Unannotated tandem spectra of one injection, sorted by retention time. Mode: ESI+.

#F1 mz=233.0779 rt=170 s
strong (>30%): 112.046 156.113 171.108 189.015 192.113 215.204

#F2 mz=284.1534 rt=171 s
strong (>30%): 113.092 121.027 122.998 123.042 123.082 149.102 247.076 247.261 265.140 267.171

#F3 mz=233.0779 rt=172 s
strong (>30%): 233.079
medium (5-30%): 109.065 133.101 137.096 170.096 179.102 231.151

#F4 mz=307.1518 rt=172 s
strong (>30%): 307.150
medium (5-30%): 125.103 135.079 165.159 181.083 191.115 227.160 237.024 243.095 249.122

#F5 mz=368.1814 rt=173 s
strong (>30%): 236.142
medium (5-30%): 114.086 117.083 121.101 183.102 212.171 257.175 268.161 325.679 329.124

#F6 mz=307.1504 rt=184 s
strong (>30%): 307.149
medium (5-30%): 85.062 115.079 145.098 199.138 247.085 252.170 265.134 289.183 305.135

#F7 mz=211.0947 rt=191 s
strong (>30%): 149.060 151.059 182.060 211.093
medium (5-30%): 105.026 125.060 160.057 167.109 171.058 195.106

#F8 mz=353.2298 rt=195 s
strong (>30%): 351.214 353.229
medium (5-30%): 113.061 127.073 171.079 253.110 277.168 301.183 335.217 351.181

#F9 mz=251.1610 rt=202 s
strong (>30%): 251.163
medium (5-30%): 135.114 190.980 199.149 209.156 217.160 232.066 232.142 233.144 235.085

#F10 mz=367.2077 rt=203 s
strong (>30%): 251.124 365.191 367.205
medium (5-30%): 134.109 179.103 207.084 233.107 265.156 309.167 349.194

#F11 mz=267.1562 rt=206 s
strong (>30%): 267.155
medium (5-30%): 83.044 85.067 121.064 163.064 178.102 180.071 210.092 248.128 249.147

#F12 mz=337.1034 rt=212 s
strong (>30%): 160.122 173.161 316.138 335.178 335.225 337.105
medium (5-30%): 181.061 207.115 292.195 301.207

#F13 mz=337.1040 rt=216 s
strong (>30%): 335.179 335.211 337.103
medium (5-30%): 93.070 149.051 163.079 201.013 293.204 303.149 317.115

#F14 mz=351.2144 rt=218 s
strong (>30%): 351.211
medium (5-30%): 95.085 109.102 183.139 187.076 223.065 224.143 319.010 349.160 349.200

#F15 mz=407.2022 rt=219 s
strong (>30%): 251.124 407.204
medium (5-30%): 113.056 168.071 177.104 205.077 245.136 291.159 291.193 405.191

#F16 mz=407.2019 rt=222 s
strong (>30%): 301.142 405.189 405.233 407.201
medium (5-30%): 218.126 249.127 251.124 266.146 291.094 293.142

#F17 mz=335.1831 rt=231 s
strong (>30%): 99.032 142.093 180.141 193.083 193.132 197.052 205.052 211.119 227.090 320.207

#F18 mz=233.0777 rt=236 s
strong (>30%): 233.079
medium (5-30%): 159.116 185.093 188.140 189.122 193.078 204.109 215.023 217.077 217.107

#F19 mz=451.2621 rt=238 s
strong (>30%): 449.254 451.266
medium (5-30%): 101.058 133.091 183.088 246.056 267.159 386.185 393.235 432.130

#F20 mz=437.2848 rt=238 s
strong (>30%): 437.288
medium (5-30%): 106.078 181.086 193.125 247.138 257.165 377.198 417.255 435.184 435.238

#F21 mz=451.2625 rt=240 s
strong (>30%): 335.186 449.248 451.263
medium (5-30%): 209.150 225.116 259.167 391.227 415.260 431.232 433.255

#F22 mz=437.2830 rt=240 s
strong (>30%): 435.192 435.234 435.276 437.284
medium (5-30%): 99.036 191.060 215.125 223.051 393.191 417.184

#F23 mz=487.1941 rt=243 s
strong (>30%): 261.108 325.144
medium (5-30%): 107.047 163.116 177.057 178.062 267.171 326.148 484.314 487.194

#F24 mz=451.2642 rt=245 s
strong (>30%): 209.077 335.178 449.252 451.264
medium (5-30%): 143.113 249.105 251.127 252.127 431.104 433.256

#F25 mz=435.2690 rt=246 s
strong (>30%): 433.257 435.269
medium (5-30%): 128.083 209.078 212.147 277.078 283.165 357.139 417.280 433.228

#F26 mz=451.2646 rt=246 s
strong (>30%): 449.219 451.265
medium (5-30%): 109.069 224.854 227.129 331.139 335.174 431.241 449.255 449.293

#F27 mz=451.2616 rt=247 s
strong (>30%): 433.248 451.265
medium (5-30%): 161.061 209.077 291.155 320.199 326.247 335.185 363.228 393.222

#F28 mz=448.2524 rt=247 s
strong (>30%): 171.082 181.086 209.164 227.129 247.129 261.109 294.143 393.230 393.266 413.221

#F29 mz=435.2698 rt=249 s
strong (>30%): 183.101 435.270
medium (5-30%): 125.096 164.055 189.116 193.125 327.082 377.229 385.102 401.212

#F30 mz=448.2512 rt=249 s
strong (>30%): 101.062 151.049 219.072 227.159 237.117 261.111 300.209 331.197 348.212 446.215

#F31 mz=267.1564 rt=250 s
strong (>30%): 267.154
medium (5-30%): 83.090 151.081 192.141 217.125 231.145 248.119 249.149 249.187 251.179

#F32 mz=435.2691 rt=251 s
strong (>30%): 435.267
medium (5-30%): 175.113 181.049 206.094 235.171 365.254 417.225 417.266 429.200 433.210

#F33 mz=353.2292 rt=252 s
strong (>30%): 353.231
medium (5-30%): 111.081 153.088 191.085 225.195 279.204 319.199 329.084 351.169 351.202

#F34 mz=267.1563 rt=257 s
strong (>30%): 267.154
medium (5-30%): 119.087 169.077 179.143 180.144 207.039 231.139 235.095 249.140 249.187

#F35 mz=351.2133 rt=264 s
strong (>30%): 351.216
medium (5-30%): 99.044 137.131 148.104 195.075 230.174 264.187 295.042 305.160 305.226

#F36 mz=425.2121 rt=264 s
strong (>30%): 425.212
medium (5-30%): 155.105 183.101 246.115 275.126 276.151 357.095 373.290 379.184 391.281

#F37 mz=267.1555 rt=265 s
strong (>30%): 267.154
medium (5-30%): 137.063 189.086 195.095 205.208 246.122 249.155 250.153 251.127 265.153

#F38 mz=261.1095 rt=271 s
strong (>30%): 261.110
medium (5-30%): 99.042 100.041 141.091 207.173 215.101 227.150 241.891 243.149 249.123

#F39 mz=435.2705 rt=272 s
strong (>30%): 433.250 435.270
medium (5-30%): 114.060 181.045 188.139 275.145 281.180 317.202 399.238 433.214

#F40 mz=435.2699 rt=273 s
strong (>30%): 435.270
medium (5-30%): 101.056 133.119 149.063 175.106 227.144 245.063 266.104 268.089 433.247

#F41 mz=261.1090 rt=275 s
strong (>30%): 261.111
medium (5-30%): 150.060 161.130 163.146 175.085 182.068 216.113 227.166 242.201 248.094

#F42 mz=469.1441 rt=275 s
strong (>30%): 469.146
medium (5-30%): 149.027 161.097 170.044 173.117 188.996 283.158 353.176 365.143 467.267

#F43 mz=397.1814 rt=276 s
strong (>30%): 397.186
medium (5-30%): 123.084 175.112 193.155 199.110 278.153 295.232 296.230 303.195 326.276

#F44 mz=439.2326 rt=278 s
strong (>30%): 113.058 439.228
medium (5-30%): 97.068 225.152 235.079 389.233 392.239 423.241 423.298 437.255

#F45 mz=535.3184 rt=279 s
strong (>30%): 184.076 203.094 519.314 533.265 533.311 535.319
medium (5-30%): 85.065 251.102 269.160 345.173

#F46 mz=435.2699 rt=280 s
strong (>30%): 433.246 435.270
medium (5-30%): 189.122 203.109 227.126 240.154 243.157 252.104 399.235 400.242

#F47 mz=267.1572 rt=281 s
strong (>30%): 186.094 213.129 267.156
medium (5-30%): 107.048 166.074 184.076 191.179 233.157 249.146 251.200

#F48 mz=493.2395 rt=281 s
strong (>30%): 305.133 491.296 493.241
medium (5-30%): 151.074 151.113 217.119 221.102 249.112 358.172 491.263

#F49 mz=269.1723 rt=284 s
strong (>30%): 269.171
medium (5-30%): 99.044 111.080 177.133 185.036 185.079 223.133 224.146 251.212 267.154

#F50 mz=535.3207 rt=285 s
strong (>30%): 111.080 184.053 215.095 231.144 309.174 378.192 474.193 515.252 533.314 535.316

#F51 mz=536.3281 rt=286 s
strong (>30%): 211.124 251.136 254.156 291.165 518.313 533.298 533.333 534.313 534.346 536.335

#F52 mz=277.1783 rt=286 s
strong (>30%): 277.176
medium (5-30%): 127.072 133.103 151.154 161.132 181.169 222.091 231.108 241.142 260.208

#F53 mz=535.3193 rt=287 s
strong (>30%): 184.074 533.308 535.315
medium (5-30%): 104.106 234.091 272.255 277.176 328.138 349.197 533.274

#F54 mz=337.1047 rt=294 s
strong (>30%): 337.105
medium (5-30%): 95.083 139.111 162.091 165.089 168.153 189.165 231.175 234.225 321.169

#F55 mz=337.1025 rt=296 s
strong (>30%): 180.080 241.222 276.157 337.104
medium (5-30%): 91.050 202.122 232.166 279.230 281.184 301.190

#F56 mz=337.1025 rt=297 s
strong (>30%): 177.163 337.104
medium (5-30%): 140.996 141.098 151.102 167.141 241.204 277.095 330.690 335.180

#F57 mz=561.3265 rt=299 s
strong (>30%): 143.109 189.112 213.116 228.134 355.209 373.225 388.246 543.317 544.319 559.371

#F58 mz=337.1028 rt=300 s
strong (>30%): 319.155 335.219 337.106
medium (5-30%): 136.049 138.051 157.125 173.083 235.124 245.065 328.169

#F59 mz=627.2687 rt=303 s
strong (>30%): 79.057 184.073 227.130 243.173 457.186 593.305 624.318 625.328 625.339 627.270

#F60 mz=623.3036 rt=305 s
strong (>30%): 435.200 623.301
medium (5-30%): 177.088 209.075 227.129 337.103 403.257 437.214 620.396 621.410

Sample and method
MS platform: maXis
Study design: Healthy volunteers wore silver-threaded (X-Static) and non-silver T-shirts in alternating phases over about 11 weeks. Skin swabs from armpits, chest and back, plus shirt swabs, were profiled by LC-MS/MS to see how silver clothing changes skin chemistry and microbiome.
Method: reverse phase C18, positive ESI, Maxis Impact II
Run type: blank
Dataset: Lululemon clothes study
Keywords: clothes, beauty
Repository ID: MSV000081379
